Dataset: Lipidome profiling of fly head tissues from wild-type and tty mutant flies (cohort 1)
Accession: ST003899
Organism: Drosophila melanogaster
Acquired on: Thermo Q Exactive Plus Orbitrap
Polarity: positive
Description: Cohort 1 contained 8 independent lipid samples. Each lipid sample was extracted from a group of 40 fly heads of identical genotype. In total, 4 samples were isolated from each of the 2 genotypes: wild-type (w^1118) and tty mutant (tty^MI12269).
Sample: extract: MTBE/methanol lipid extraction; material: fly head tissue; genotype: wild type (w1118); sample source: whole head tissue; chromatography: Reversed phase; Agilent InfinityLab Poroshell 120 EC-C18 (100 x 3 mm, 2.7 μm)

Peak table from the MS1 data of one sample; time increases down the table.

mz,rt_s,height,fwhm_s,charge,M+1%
343.154,1062,3.8e5,272,-,-
548.504,1062,1.2e5,270,-,-
432.332,1062,9.7e4,269,-,-
366.264,1062,6.8e4,288,-,-
564.989,1062,6.4e4,278,-,-
388.342,1062,1.5e5,272,-,-
450.277,1062,6.3e4,281,-,-
685.204,1062,5.2e4,270,-,-
860.953,1064,8.5e4,20,-,-
910.871,1064,5.7e4,13,-,-
360.181,1065,2.3e5,273,-,-
392.288,1065,2.3e5,274,-,-
758.222,1065,8.9e4,269,-,-
666.618,1065,6.6e4,21,-,-
428.892,1065,1.4e5,272,-,-
961.899,1066,4.2e5,11,1,35
939.836,1066,9.2e4,12,1,69
965.851,1066,6.2e4,13,-,-
936.887,1066,2.1e5,11,1,24
385.383,1066,2.0e5,10,1,32
689.621,1066,8.4e4,10,1,59
684.666,1068,1.3e5,10,1,57
966.855,1068,5.0e4,11,-,-
356.280,1068,5.8e4,272,-,-
986.912,1069,2.4e5,13,1,77
447.915,1071,7.3e4,271,-,-
1012.928,1072,8.7e4,10,-,-
685.590,1072,7.0e4,35,-,-
663.454,1072,5.2e4,272,1,58
399.347,1073,6.0e4,277,-,-
1013.931,1073,5.8e4,12,1,54
371.205,1074,5.7e4,272,-,-
923.884,1074,5.7e4,16,1,30
698.682,1075,1.0e5,9,-,-
703.637,1075,7.6e4,9,1,57
536.958,1075,6.3e4,269,-,-
400.402,1075,5.0e4,9,-,-
359.316,1076,9.4e4,271,-,-
399.399,1077,1.5e5,9,-,-
948.896,1077,1.2e5,15,1,75
363.228,1077,6.7e4,271,-,-
699.685,1077,5.6e4,9,-,-
478.389,1078,2.5e5,293,-,-
344.158,1078,9.3e4,272,-,-
892.870,1082,2.6e5,10,1,64
460.364,1082,1.4e5,272,-,-
974.912,1082,8.7e4,15,-,-
1193.110,1082,5.9e4,11,1,98
897.825,1082,5.4e4,8,1,57
322.186,1083,6.4e4,277,-,-
918.886,1084,4.1e5,10,1,71
506.421,1084,1.9e5,283,-,-
434.883,1084,1.0e5,271,-,-
975.915,1084,6.1e4,18,1,40
923.841,1085,7.2e4,10,1,64
331.284,1087,8.0e4,271,-,-
1198.136,1088,1.0e5,11,1,20
936.897,1088,9.8e4,14,1,63
944.901,1089,4.9e4,10,1,74
459.424,1089,6.7e4,288,-,-
1197.133,1091,3.4e5,11,-,-
903.000,1092,5.8e4,29,-,-
962.912,1093,1.8e5,11,1,65
988.928,1095,1.8e5,12,1,67
1014.943,1095,1.3e5,12,1,77
379.252,1096,3.0e5,272,-,-
449.912,1096,6.3e4,271,-,-
432.886,1102,2.2e5,272,-,-
370.201,1102,1.7e5,272,-,-
950.912,1102,5.4e4,18,-,-
434.312,1104,2.6e5,318,-,-
736.828,1107,5.0e4,10,1,62
921.905,1108,5.4e4,11,-,-
920.901,1110,8.0e4,12,-,-
947.920,1113,6.6e4,11,-,-
946.917,1114,9.0e4,12,-,-
549.508,1118,5.0e4,269,-,-
321.240,1119,7.3e4,272,-,-
964.928,1120,4.9e4,17,1,73
990.943,1123,5.1e4,13,1,73
1016.959,1127,5.2e4,16,1,75
430.889,1132,2.9e5,271,-,-
774.807,1137,1.4e5,12,1,56
403.233,1140,5.9e4,274,-,-
800.822,1143,7.0e4,16,1,64
802.838,1173,2.0e5,12,1,63
862.932,1174,7.6e4,12,1,76
531.587,1174,5.1e4,10,1,35
807.793,1175,5.1e4,11,1,59
436.342,1178,5.6e4,277,-,-
828.854,1181,5.7e4,14,1,68
416.374,1189,9.3e4,275,-,-
393.297,1209,1.6e5,278,-,-
433.331,1210,9.2e4,2,1,25
375.157,1210,7.3e4,282,-,-
830.869,1215,1.8e5,11,1,60
890.963,1215,5.6e4,11,-,-
406.280,1218,3.9e5,276,-,-
407.284,1219,9.3e4,272,-,-
572.204,1219,8.0e4,14,-,-
